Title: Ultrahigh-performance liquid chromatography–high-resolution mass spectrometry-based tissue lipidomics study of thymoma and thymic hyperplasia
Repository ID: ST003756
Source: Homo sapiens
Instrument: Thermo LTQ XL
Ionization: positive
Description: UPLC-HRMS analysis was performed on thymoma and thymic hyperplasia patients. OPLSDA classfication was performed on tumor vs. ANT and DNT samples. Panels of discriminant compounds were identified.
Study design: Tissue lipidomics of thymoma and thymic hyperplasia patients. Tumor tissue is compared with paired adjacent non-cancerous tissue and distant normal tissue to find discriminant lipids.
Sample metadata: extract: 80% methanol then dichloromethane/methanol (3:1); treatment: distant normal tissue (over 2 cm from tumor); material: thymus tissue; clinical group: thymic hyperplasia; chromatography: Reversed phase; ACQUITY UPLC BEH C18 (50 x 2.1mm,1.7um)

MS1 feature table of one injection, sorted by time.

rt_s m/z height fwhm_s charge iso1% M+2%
418 904.554 2.1e4 16 - - -
418 784.498 1.9e4 20 - - -
418 429.366 1.7e4 12 - - -
418 706.618 1.1e4 15 - - -
418 957.526 1.7e4 13 1 66 -
418 784.729 1.0e4 5 - - -
419 524.503 3.0e4 16 - - -
419 784.533 2.9e4 18 - - -
419 933.624 9.3e3 27 - - -
419 226.151 9.0e3 17 - - -
419 398.762 7.6e3 5 - - -
420 759.543 7.9e4 9 - - -
420 784.553 6.3e4 17 1 43 -
420 705.565 2.4e4 20 1 37 -
420 705.624 1.9e4 19 1 48 -
420 758.774 1.4e4 14 - - -
420 910.548 1.1e4 29 - - -
420 770.569 8.0e3 12 - - -
420 727.574 7.7e3 17 - - -
421 887.564 3.8e4 13 - - -
421 384.336 1.2e4 20 - - -
421 758.966 1.1e4 10 - - -
421 905.561 1.1e4 17 - - -
422 691.546 3.1e4 20 - - -
422 338.333 1.1e4 11 - - -
422 251.144 9.3e3 7 - - -
422 862.625 9.1e3 12 - - -
422 703.548 7.6e3 16 - - -
423 200.110 1.8e4 5 - - -
423 758.383 1.8e4 7 - - -
423 860.615 1.6e4 15 - - -
423 130.159 7.6e3 21 - - -
424 632.524 2.5e4 22 - - -
424 766.507 1.3e4 21 - - -
424 786.525 1.1e4 18 1 55 -
424 785.664 1.0e4 16 - - -
425 766.599 3.7e4 7 - - -
425 759.411 9.2e3 6 - - -
425 120.044 7.4e3 9 - - -
426 909.544 1.8e4 22 - - -
426 769.598 9.1e3 6 - - -
426 191.646 8.2e3 20 - - -
427 758.623 6.4e4 17 - - -
427 792.553 3.1e4 21 1 61 -
427 966.079 1.4e4 4 - - -
427 751.540 1.0e4 11 - - -
427 137.046 9.6e3 17 - - -
427 789.557 9.5e3 5 - - -
427 618.292 8.3e3 4 - - -
427 280.163 8.0e3 11 - - -
427 769.545 7.9e3 8 - - -
427 758.625 4.2e4 11 - - -
427 785.638 1.6e4 15 - - -
427 759.659 1.1e4 10 - - -
427 749.618 9.7e3 19 - - -
428 769.582 6.2e4 17 1 18 -
428 784.621 5.8e4 22 - - -
428 784.543 4.7e4 4 1 49 -
428 767.612 1.6e4 10 - - -
428 785.523 1.1e4 11 - - -
428 223.149 8.5e3 23 - - -
429 525.506 1.0e4 22 - - -
429 784.745 9.3e3 22 - - -
430 198.246 3.0e4 10 - - -
430 776.549 1.8e4 19 - - -
430 886.579 1.5e4 15 - - -
430 784.694 1.0e4 10 - - -
431 758.518 4.0e4 5 1 46 -
431 767.603 1.9e4 17 - - -
431 759.621 1.7e4 7 - - -
431 766.521 1.4e4 10 - - -
431 785.657 1.0e4 9 - - -
431 784.683 8.8e3 20 - - -
431 786.569 7.9e3 9 - - -
432 784.641 2.3e4 19 1 46 -
432 718.565 1.8e4 17 - - -
432 766.629 1.5e4 14 - - -
432 429.360 1.2e4 11 - - -
432 861.618 1.2e4 26 - - -
432 704.595 1.0e4 13 - - -
432 966.054 9.9e3 15 - - -
432 686.512 8.6e3 20 - - -
433 758.609 5.5e4 8 - - -
433 719.597 4.9e4 20 - - -
433 784.628 3.8e4 18 1 47 -
433 758.471 1.8e4 8 - - -
433 784.477 1.1e4 7 - - -
433 189.097 1.1e4 6 - - -
434 813.608 1.4e4 27 - - -
434 717.544 1.2e4 15 - - -
434 905.632 8.0e3 5 - - -
434 745.548 7.5e3 19 - - -
435 766.511 1.1e4 8 1 53 -
435 784.684 1.0e4 9 - - -
435 758.472 9.1e3 9 - - -
435 789.560 7.7e3 5 - - -
436 784.553 5.4e4 13 - - -
436 766.607 3.3e4 14 - - -
436 692.559 3.2e4 20 1 47 -
436 748.575 2.5e4 18 - - -
436 706.610 1.1e4 6 - - -
436 764.535 1.1e4 25 - - -
436 810.566 7.6e3 5 - - -
437 766.616 2.7e4 17 1 38 -
437 758.643 2.2e4 13 - - -
437 438.466 1.8e4 16 - - -
437 784.519 1.6e4 12 - - -
437 758.496 1.4e4 7 - - -
437 358.368 1.2e4 44 - - -
437 130.159 9.5e3 29 - - -
437 785.505 7.6e3 6 - - -
437 758.527 2.2e4 8 - - -
437 784.496 9.1e3 11 - - -
437 575.480 8.0e3 16 - - -
438 200.110 1.9e4 8 - - -
438 793.612 1.8e4 14 - - -
438 564.389 1.6e4 8 - - -
438 720.577 1.0e4 17 - - -
438 244.191 8.8e3 11 - - -
438 227.164 8.7e3 20 - - -
438 793.566 8.5e3 16 - - -
439 839.561 7.3e4 23 1 27 -
439 768.604 1.6e4 11 - - -
439 638.215 1.0e4 15 - - -
439 104.107 8.1e3 15 - - -
440 614.177 2.7e4 19 1 33 -
440 615.177 9.5e3 17 - - -
441 114.066 2.3e4 65 - - -
441 429.372 1.9e4 29 - - -
441 111.091 1.8e4 20 - - -
441 384.337 1.6e4 25 - - -
441 785.515 8.5e3 7 - - -
442 822.599 2.6e4 17 1 42 -
442 610.162 1.0e4 12 - - -
442 792.566 9.3e3 5 - - -
442 610.212 9.0e3 16 - - -
443 356.352 1.0e4 31 - - -
444 338.342 7.7e4 62 - - -
444 228.196 1.8e4 25 - - -
444 427.389 7.4e3 29 - - -
445 406.329 3.7e4 27 1 23 -
445 113.107 2.4e4 43 - - -
446 819.607 2.2e4 44 - - -
446 200.112 1.6e4 7 - - -
446 758.625 1.0e4 8 - - -
447 784.566 2.8e4 6 - - -
447 125.986 1.6e4 21 - - -
447 758.527 1.2e4 8 - - -
447 861.620 7.6e3 10 - - -
448 826.526 7.6e3 18 - - -
449 886.630 1.9e4 18 1 62 -
449 744.558 1.2e4 7 - - -
449 742.799 9.0e3 12 - - -
450 758.546 2.3e4 11 - - -
450 185.646 2.2e4 25 - - -
450 200.110 2.0e4 6 - - -
450 384.338 1.6e4 7 - - -
450 705.576 1.4e4 36 - - -
450 743.644 1.2e4 4 - - -
450 858.542 1.1e4 8 - - -
450 794.636 1.0e4 14 - - -
450 613.195 1.0e4 8 - - -
450 768.687 8.9e3 24 - - -
450 816.587 8.0e3 15 - - -
451 764.556 4.3e4 18 - - -
451 743.614 4.0e4 23 1 28 -
451 794.574 1.5e4 11 - - -
451 794.648 1.0e4 6 - - -
451 766.612 9.9e3 8 - - -
451 862.579 9.7e3 19 1 69 -
451 610.205 9.4e3 17 - - -
451 742.928 7.6e3 8 - - -
452 742.532 4.1e4 15 - - -
452 791.551 2.9e4 27 - - -
452 780.529 1.6e4 25 - - -
452 742.363 1.1e4 11 3 117 -
452 742.374 9.7e3 7 3 118 -
452 743.661 7.4e3 7 - - -
453 743.602 5.6e4 18 - - -
453 742.668 2.1e4 12 1 45 -
453 742.478 1.7e4 20 1 48 -
453 744.553 1.7e4 11 - - -
453 742.455 1.2e4 22 - - -
453 759.551 1.2e4 15 - - -
453 103.123 1.1e4 34 - - -
453 826.487 7.7e3 5 - - -
454 742.634 4.0e4 20 - - -
454 768.618 2.5e4 16 1 44 -
454 116.143 2.2e4 17 - - -
454 765.559 1.9e4 17 - - -
454 875.532 1.2e4 17 - - -
454 603.487 1.1e4 10 - - -
454 238.095 9.6e3 26 - - -
454 572.488 9.0e3 10 - - -
454 811.533 7.8e3 5 - - -
455 742.522 3.0e4 24 1 52 -
455 742.467 1.5e4 16 - - -
455 742.726 1.2e4 15 - - -
455 742.434 1.1e4 11 3 91 -
455 115.123 1.0e4 15 - - -
457 522.524 3.8e4 20 1 29 -
457 198.245 2.7e4 23 - - -
458 742.647 3.1e4 16 1 37 -
458 794.584 1.2e4 22 - - -
458 614.186 1.0e4 9 - - -
458 718.576 6.4e4 33 1 47 -
458 742.624 4.7e4 19 1 47 -
458 810.523 1.3e4 20 - - -
458 743.515 1.2e4 9 - - -
458 214.090 1.0e4 9 - - -
458 185.897 9.7e3 22 - - -
458 618.267 8.2e3 30 - - -
458 780.634 8.2e3 40 - - -
458 315.443 8.1e3 23 - - -
459 138.055 3.9e4 47 - - -
459 793.556 1.0e4 28 - - -
459 743.451 8.6e3 14 - - -
460 771.599 4.4e4 17 - - -
460 743.637 1.9e4 15 - - -
460 742.684 1.7e4 16 1 45 -
460 768.653 1.3e4 18 - - -
460 742.718 1.1e4 20 - - -
460 187.126 1.1e4 25 - - -
460 122.125 9.5e3 21 - - -
460 768.684 8.6e3 9 - - -
461 836.615 5.3e4 17 - - -
461 603.479 8.4e3 6 - - -
461 837.602 7.7e3 18 - - -
462 742.676 1.9e4 23 1 41 -
462 742.499 1.5e4 17 1 61 -
462 181.135 1.2e4 21 - - -
462 768.541 1.1e4 17 - - -
462 604.511 7.8e3 34 - - -
463 742.648 2.5e4 25 1 49 -
463 725.505 2.0e4 23 - - -
463 706.519 1.2e4 15 - - -
463 794.638 9.9e3 15 - - -
463 822.624 8.5e3 28 - - -
464 674.512 5.6e4 20 1 37 -
464 200.109 2.1e4 18 - - -
464 746.509 2.0e4 23 1 58 -
464 412.378 1.7e4 19 - - -
465 338.332 1.2e4 8 - - -
465 724.456 1.0e4 12 - - -
465 826.557 9.2e3 35 - - -
465 548.540 7.6e3 23 - - -
466 742.650 1.6e4 8 - - -
466 785.608 1.5e4 5 - - -
466 724.612 8.2e3 12 - - -
467 750.511 1.2e4 5 - - -
467 808.478 8.2e3 23 - - -
468 724.504 5.1e4 15 1 46 -
468 820.620 4.9e4 21 1 48 -
468 724.553 4.8e4 5 1 47 -
468 768.617 2.8e4 5 1 39 -
468 680.459 1.8e4 17 1 32 -
468 788.513 1.6e4 5 - - -
468 758.600 1.6e4 15 - - -
468 429.354 1.3e4 30 - - -
468 791.568 1.2e4 17 - - -
468 810.533 9.9e3 18 - - -
468 834.634 8.5e3 11 - - -
468 888.568 7.8e3 8 - - -
468 906.603 5.7e4 19 1 40 14
468 768.557 4.5e4 14 1 55 10
468 798.600 3.9e4 25 1 51 -
468 1046.792 2.7e4 20 - - -
468 744.556 2.5e4 16 - - -
468 384.356 1.5e4 66 - - -
469 744.614 2.5e4 5 - - -
469 764.573 2.0e4 15 1 60 -
469 810.579 1.3e4 14 - - -
469 607.376 1.2e4 16 - - -
469 840.494 1.0e4 18 - - -
469 724.434 9.4e3 7 - - -
469 356.316 9.4e3 21 - - -
469 772.530 9.1e3 8 - - -
469 114.091 8.3e3 22 - - -
469 552.311 8.0e3 10 - - -
470 608.382 7.8e3 19 - - -
471 582.509 2.8e4 18 1 37 -
471 754.537 2.8e4 20 1 57 -
471 551.308 1.2e4 11 - - -
471 706.510 8.9e3 15 - - -
472 1047.796 2.6e4 17 1 36 -
472 737.547 1.3e4 9 - - -
472 701.409 1.2e4 16 1 46 -
472 1000.787 1.2e4 17 1 81 -
472 332.331 9.6e3 35 - - -
472 709.534 8.0e3 14 - - -
473 724.507 4.8e4 5 - - -
473 724.574 2.9e4 8 1 37 -
473 750.578 2.3e4 17 1 48 -
473 742.620 2.3e4 4 - - -
473 384.338 1.6e4 11 - - -
473 769.568 1.4e4 10 - - -
473 745.560 1.3e4 11 - - -
473 745.570 1.1e4 9 - - -
473 789.570 1.0e4 12 - - -
473 658.541 1.0e4 17 - - -
473 751.512 8.7e3 15 - - -
473 680.521 8.5e3 7 - - -
473 810.561 8.0e3 12 - - -
474 720.611 1.9e4 14 - - -
474 791.557 1.6e4 10 - - -
474 384.360 1.5e4 15 - - -
474 744.655 1.1e4 15 - - -
474 810.640 8.5e3 13 - - -
475 837.619 6.2e4 21 - - -
475 103.111 3.7e4 39 - - -
475 753.552 3.2e4 21 - - -
475 724.473 1.7e4 22 - - -
475 724.593 1.4e4 10 - - -
475 744.531 1.2e4 12 - - -
475 744.643 1.1e4 14 - - -
475 685.435 9.7e3 19 - - -
476 339.345 1.3e4 24 - - -
476 767.687 1.3e4 8 - - -
476 740.524 1.1e4 16 - - -
477 719.607 3.3e4 16 - - -
477 386.354 2.8e4 60 - - -
477 422.303 1.7e4 18 - - -
477 551.302 1.3e4 20 - - -
477 142.026 9.3e3 25 - - -
478 736.544 2.0e4 23 - - -
478 122.096 1.3e4 12 - - -
478 304.300 2.1e4 17 - - -
478 189.097 8.1e3 25 - - -
478 186.150 7.8e3 20 - - -
479 747.599 3.4e4 19 - - -
479 744.624 2.7e4 6 1 44 -
479 724.561 2.4e4 6 1 38 -
479 189.102 2.3e4 56 - - -
479 382.331 2.0e4 56 - - -
479 770.568 1.0e4 20 - - -
480 608.525 5.0e4 12 1 41 -
480 170.066 2.8e4 70 - - -
480 770.640 1.5e4 13 1 43 -
480 538.540 1.0e4 6 - - -
481 750.590 9.5e3 15 - - -
482 583.577 7.2e4 6 1 31 -
482 906.607 4.6e4 13 - - -
482 174.160 3.8e4 26 - - -
482 704.559 2.9e4 15 - - -
482 921.857 1.6e4 7 1 60 -
482 576.475 1.4e4 7 1 31 -
482 770.579 1.3e4 17 - - -
483 520.508 6.3e4 8 1 35 -
483 560.501 2.9e4 10 1 42 -
483 1076.029 2.5e4 5 1 74 -
483 1098.011 1.4e4 5 1 49 -
483 744.543 9.5e3 5 - - -
483 552.309 8.5e3 9 - - -
484 863.634 1.0e4 17 - - -
484 750.599 9.7e3 32 - - -
485 429.337 1.3e4 15 - - -
485 551.309 9.5e3 5 - - -
485 764.558 9.4e3 6 - - -
486 839.561 2.9e4 26 - - -
487 734.517 5.1e4 5 - - -
487 734.652 2.8e4 5 1 46 -
487 816.563 2.6e4 31 - - -
487 738.581 2.5e4 28 - - -
487 722.511 1.9e4 16 - - -
487 762.540 1.8e4 9 1 55 -
487 743.596 1.8e4 7 - - -
487 734.418 1.7e4 16 2 58 -
487 175.134 1.2e4 22 - - -
487 734.894 8.9e3 6 2 106 -
488 780.588 5.9e4 36 1 46 -
488 734.666 2.8e4 21 1 59 -
488 734.490 2.7e4 22 - - -
488 772.523 2.5e4 17 1 40 -
488 734.389 1.4e4 12 3 192 -
488 735.473 1.2e4 18 - - -
488 603.502 1.1e4 10 - - -
488 734.616 8.2e4 12 1 45 25
488 735.542 7.8e4 10 - - -
488 734.525 6.3e4 19 1 41 18
488 756.550 6.1e4 13 1 43 -
488 734.477 4.2e4 7 1 53 -
488 734.661 4.2e4 6 1 39 -
488 183.645 3.6e4 23 - - -
488 731.634 3.2e4 5 - - -
488 734.408 2.3e4 12 1 52 -
488 734.703 2.2e4 13 - - -
488 734.424 1.9e4 7 2 53 -
488 796.624 1.6e4 13 - - -
488 734.769 1.4e4 13 - - -
488 1118.914 1.2e4 9 - - -
488 735.729 1.2e4 8 - - -
488 746.532 1.1e4 23 1 59 -
488 183.770 9.0e3 8 - - -
488 734.822 8.5e3 13 - - -
488 734.967 7.8e3 5 - - -
488 734.955 7.6e3 7 - - -
489 761.615 2.1e4 4 - - -
489 734.802 1.2e4 10 - - -
489 338.329 1.0e4 10 - - -
489 683.519 1.0e4 14 - - -
